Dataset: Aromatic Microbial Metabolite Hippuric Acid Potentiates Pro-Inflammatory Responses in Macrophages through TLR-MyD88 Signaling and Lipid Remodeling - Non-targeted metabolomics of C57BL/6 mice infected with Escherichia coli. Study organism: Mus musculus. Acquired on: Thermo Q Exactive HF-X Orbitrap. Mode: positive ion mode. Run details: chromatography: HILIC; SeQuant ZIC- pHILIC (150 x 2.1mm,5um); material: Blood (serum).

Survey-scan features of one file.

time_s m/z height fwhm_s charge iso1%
617 195.1384 1.1e5 60 - -
617 124.0869 1.1e5 10 - -
617 144.1387 1.1e5 29 - -
618 358.8766 7.3e5 24 - -
618 476.8281 2.4e5 27 - -
618 680.7681 1.3e5 14 - -
618 460.8682 1.1e5 25 - -
620 396.8617 4.3e5 15 - -
620 418.8530 1.8e5 28 - -
620 413.8977 1.3e5 37 - -
620 600.8016 1.2e5 17 - -
621 61.0400 1.8e6 19 - -
621 256.9282 1.1e6 27 - -
621 498.8100 1.3e5 29 - -
623 168.1235 1.7e6 238 - -
626 278.9103 6.7e5 28 - -
626 212.0721 1.4e5 15 - -
627 380.8586 3.1e5 32 - -
627 273.9549 1.5e5 26 - -
627 418.8437 1.5e5 25 - -
627 520.8351 1.3e5 22 - -
628 217.1076 4.2e6 5 - -
628 141.1139 2.6e6 20 - -
628 127.0757 3.4e5 25 - -
628 357.9344 1.1e5 17 - -
629 212.1217 1.5e5 35 - -
630 190.1079 2.2e6 37 - -
630 212.0897 6.1e5 41 - -
632 176.9717 3.6e6 9 - -
633 59.0607 5.1e6 11 - -
633 212.0994 1.1e6 6 - -
633 212.1043 1.8e5 7 - -
633 104.0728 1.7e5 11 - -
633 212.0857 1.6e5 12 - -
633 212.1061 1.5e5 18 - -
636 217.1075 4.3e6 10 - -
636 74.0966 1.6e6 42 - -
636 80.0497 1.1e6 141 - -
637 142.9485 6.7e5 39 - -
638 262.9073 1.3e5 31 - -
640 61.0400 1.8e6 27 - -
640 176.9620 1.6e6 44 - -
640 86.0603 1.5e6 15 - -
640 173.0813 1.3e6 12 - -
640 73.0650 7.2e5 73 - -
640 316.8952 2.0e5 31 - -
641 198.9439 4.2e5 34 - -
641 193.9886 3.5e5 44 - -
641 254.9393 3.0e5 36 - -
641 92.0709 2.9e5 69 - -
641 180.1023 1.2e5 142 - -
641 207.1748 1.2e5 36 - -
641 102.0553 1.0e5 58 - -
642 120.0658 2.0e5 41 - -
642 240.9254 1.8e5 29 - -
642 218.9846 1.5e5 30 - -
643 217.1075 4.5e6 5 - -
643 91.0545 1.8e6 106 - -
643 300.8921 1.7e5 27 - -
643 356.8876 1.3e5 22 - -
644 236.9574 2.2e5 34 - -
644 203.0071 1.5e5 33 - -
644 237.9553 1.1e5 34 - -
645 152.1285 3.6e6 10 - -
645 212.0907 6.3e5 14 - -
645 127.0756 3.7e5 15 - -
645 276.9212 1.5e5 24 - -
645 165.0897 1.2e5 34 - -
645 214.9713 1.0e5 11 - -
646 141.1138 2.3e6 27 - -
646 83.0606 8.7e5 289 - -
646 280.9356 1.2e5 33 3 50
646 180.0871 1.1e5 49 - -
646 212.0722 1.1e5 7 - -
647 104.0729 1.9e5 18 - -
647 158.9224 1.1e5 34 - -
650 234.0775 6.3e5 35 - -
650 212.0900 5.2e5 20 - -
650 58.0654 1.2e5 53 - -
650 250.0515 1.1e5 23 - -
651 115.9644 2.0e5 27 - -
651 105.0701 1.3e5 24 - -
651 141.1277 1.1e5 25 - -
652 190.1078 2.1e6 96 - -
652 208.1548 1.1e5 32 - -
653 239.1395 4.8e6 126 - -
653 127.0756 3.6e5 7 - -
653 342.2028 1.2e5 32 - -
653 223.0642 1.1e5 14 - -
653 261.1214 1.1e5 20 - -
654 217.1075 4.6e6 14 - -
654 360.8686 1.7e5 19 - -
654 394.8820 1.0e5 14 - -
655 338.8867 5.2e5 34 - -
655 64.0161 3.4e5 44 - -
655 220.9259 1.4e5 24 - -
655 334.9152 1.2e5 19 - -
655 128.0822 1.1e5 50 - -
657 316.9047 4.9e5 53 - -
657 158.9865 2.8e5 58 - -
